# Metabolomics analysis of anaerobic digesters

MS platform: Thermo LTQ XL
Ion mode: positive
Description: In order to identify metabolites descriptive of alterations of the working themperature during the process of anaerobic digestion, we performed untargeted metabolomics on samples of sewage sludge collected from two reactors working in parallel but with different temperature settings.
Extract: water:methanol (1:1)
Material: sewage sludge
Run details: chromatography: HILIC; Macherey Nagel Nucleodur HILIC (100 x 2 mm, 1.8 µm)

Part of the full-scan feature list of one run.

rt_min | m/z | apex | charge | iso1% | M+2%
0.74 | 424.363 | 1.9e5 | 1 | 21 | -
0.74 | 231.159 | 2.9e4 | - | - | -
0.74 | 224.185 | 2.4e4 | - | - | -
0.74 | 249.169 | 2.0e4 | - | - | -
0.74 | 445.292 | 1.9e4 | - | - | -
0.74 | 191.128 | 1.6e4 | - | - | -
0.74 | 468.352 | 1.2e4 | - | - | -
0.76 | 502.373 | 7.9e4 | 1 | 23 | -
0.76 | 286.237 | 6.1e4 | - | - | -
0.76 | 396.332 | 5.6e4 | - | - | -
0.76 | 324.238 | 5.0e4 | - | - | -
0.76 | 382.280 | 4.7e4 | - | - | -
0.76 | 490.352 | 2.1e4 | - | - | -
0.76 | 714.537 | 1.6e4 | - | - | -
0.76 | 410.347 | 1.6e4 | - | - | -
0.76 | 584.436 | 1.4e4 | - | - | -
0.76 | 208.154 | 1.3e4 | - | - | -
0.76 | 429.295 | 9.7e3 | - | - | -
0.76 | 397.294 | 8.8e3 | - | - | -
0.77 | 285.253 | 9.0e4 | - | - | -
0.77 | 287.116 | 7.2e4 | - | - | -
0.77 | 284.258 | 6.1e4 | 1 | 19 | -
0.77 | 498.363 | 3.6e4 | - | - | -
0.77 | 540.411 | 3.2e4 | 2 | 42 | -
0.77 | 440.322 | 3.2e4 | - | - | -
0.77 | 569.430 | 3.1e4 | - | - | -
0.77 | 598.452 | 2.5e4 | - | - | -
0.77 | 554.462 | 2.3e4 | - | - | -
0.77 | 556.404 | 2.3e4 | - | - | -
0.77 | 159.043 | 1.9e4 | - | - | -
0.77 | 111.066 | 1.8e4 | - | - | -
0.77 | 302.269 | 1.5e4 | - | - | -
0.77 | 195.122 | 1.3e4 | - | - | -
0.77 | 227.164 | 1.3e4 | - | - | -
0.77 | 642.480 | 1.2e4 | - | - | -
0.77 | 172.133 | 9.1e3 | - | - | -
0.77 | 182.154 | 8.5e3 | - | - | -
0.79 | 59.060 | 3.4e5 | - | - | -
0.79 | 271.165 | 2.0e5 | - | - | -
0.79 | 144.982 | 9.0e4 | - | - | -
